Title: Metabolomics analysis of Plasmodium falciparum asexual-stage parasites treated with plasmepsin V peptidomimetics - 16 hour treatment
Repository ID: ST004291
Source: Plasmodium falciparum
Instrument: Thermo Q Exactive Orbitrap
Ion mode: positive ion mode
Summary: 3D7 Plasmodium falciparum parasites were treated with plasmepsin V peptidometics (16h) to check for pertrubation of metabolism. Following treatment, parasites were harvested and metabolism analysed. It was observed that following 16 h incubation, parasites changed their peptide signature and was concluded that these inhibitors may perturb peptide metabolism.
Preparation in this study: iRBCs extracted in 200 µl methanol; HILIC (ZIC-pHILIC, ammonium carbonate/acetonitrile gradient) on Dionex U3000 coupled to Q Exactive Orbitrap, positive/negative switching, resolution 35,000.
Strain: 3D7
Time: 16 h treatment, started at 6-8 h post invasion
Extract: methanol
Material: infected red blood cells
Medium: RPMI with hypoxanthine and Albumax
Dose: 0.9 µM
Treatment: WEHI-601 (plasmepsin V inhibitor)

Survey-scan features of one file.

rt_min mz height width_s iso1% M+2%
20.62 304.937 5.8e4 10 - -
20.62 245.186 5.5e4 76 - -
20.62 104.100 5.4e4 14 - -
20.63 104.119 4.1e4 10 - -
20.63 104.093 3.6e4 10 - -
20.65 453.409 5.2e4 31 - -
20.67 180.131 5.8e4 12 - -
20.67 243.158 5.2e4 14 - -
20.67 452.359 3.9e4 28 - -
20.68 341.002 3.9e4 34 - -
20.72 322.076 5.1e4 7 - -
20.72 340.178 5.0e4 6 - -
20.73 302.565 1.0e5 4 - -
20.73 340.328 8.3e4 11 46 -
20.73 340.293 7.1e4 18 - -
20.73 453.277 5.6e4 74 - -
20.73 340.717 5.5e4 50 - -
20.73 340.203 5.3e4 13 32 -
20.95 340.191 6.5e4 7 43 -
20.95 340.338 5.9e4 11 - -
20.97 309.165 4.4e4 23 - -
21.04 122.071 5.3e4 35 - -
21.05 359.233 3.6e4 13 - -
21.14 175.144 1.4e5 12 7 -
21.19 281.920 5.9e4 82 - -
21.21 215.949 6.0e4 99 - -
21.27 203.150 1.0e5 16 - -
21.27 298.187 8.4e4 14 11 -
21.27 340.327 6.3e4 15 - -
21.27 189.188 5.2e4 8 - -
21.27 340.179 4.9e4 8 - -
21.27 189.127 3.8e4 4 - -
21.34 130.086 5.8e4 14 - -
21.36 96.957 5.0e4 22 - -
21.38 97.991 3.8e5 517 - -
21.38 340.190 4.2e4 13 44 -
21.39 171.959 8.4e4 100 - -
21.53 123.594 1.2e5 10 - -
21.53 256.975 4.4e4 69 - -
21.56 229.154 4.1e4 12 - -
21.60 139.018 2.5e5 486 - -
21.62 300.965 5.2e4 84 - -
21.70 377.896 4.1e4 38 - -
21.84 116.002 6.0e4 396 - -
21.91 100.112 4.9e4 8 - -
21.94 337.899 5.6e4 11 - -
21.94 247.166 4.7e4 54 - -
21.98 211.036 5.5e4 16 - -
21.98 362.788 4.7e4 83 - -
21.99 189.054 5.8e4 15 - -
21.99 160.181 3.9e4 25 - -
22.01 155.079 7.6e4 13 - -
22.03 177.086 8.2e4 12 - -
22.03 344.185 3.7e4 10 - -
22.04 230.081 9.5e4 16 12 -
22.06 212.072 1.5e5 14 11 -
22.06 303.133 7.9e4 11 - -
22.08 161.128 4.5e4 15 - -
22.09 274.959 4.7e4 12 - -
22.11 257.932 2.3e5 12 - -
22.11 319.879 3.9e4 12 - -
22.20 100.112 5.0e4 39 - -
22.32 498.401 1.0e5 106 - -
22.61 244.097 7.5e4 18 - -
22.61 365.017 4.5e4 16 - -
22.63 130.086 3.6e5 13 8 -
22.64 226.086 1.4e5 17 12 -
22.64 169.095 7.1e4 14 - -
22.64 225.052 5.1e4 17 - -
22.66 283.037 4.0e4 20 - -
22.66 331.165 4.0e4 11 - -
22.68 203.070 5.6e4 18 - -
22.70 272.233 6.7e4 120 - -
23.66 344.955 5.7e4 261 - -
23.92 175.098 4.0e4 8 - -
24.00 257.152 6.2e4 257 - -
24.00 197.100 3.6e4 23 - -
24.02 175.103 8.6e4 27 - -
24.02 175.145 8.5e4 7 - -
24.02 175.098 5.3e4 12 - -
24.05 386.206 5.0e4 16 9 -
24.07 219.108 5.9e4 26 - -
24.09 254.092 1.1e5 25 - -
24.09 175.135 9.2e4 25 - -
24.09 158.092 4.4e4 21 - -
24.10 176.116 1.2e5 26 - -
24.10 175.144 7.6e4 10 - -
24.10 175.089 7.5e4 16 15 -
24.10 231.076 5.7e4 25 - -
24.10 100.112 4.0e4 45 - -
24.12 175.149 4.8e4 13 - -
24.14 211.107 3.8e4 271 - -
24.45 212.087 3.8e4 15 - -
24.89 157.028 4.5e4 371 - -
26.27 277.949 6.9e4 266 - -
26.36 130.933 1.5e5 266 - -
26.48 321.939 1.2e5 261 - -
26.53 222.911 5.7e4 166 - -
26.61 204.901 1.4e5 167 - -
26.66 377.896 4.4e4 257 - -
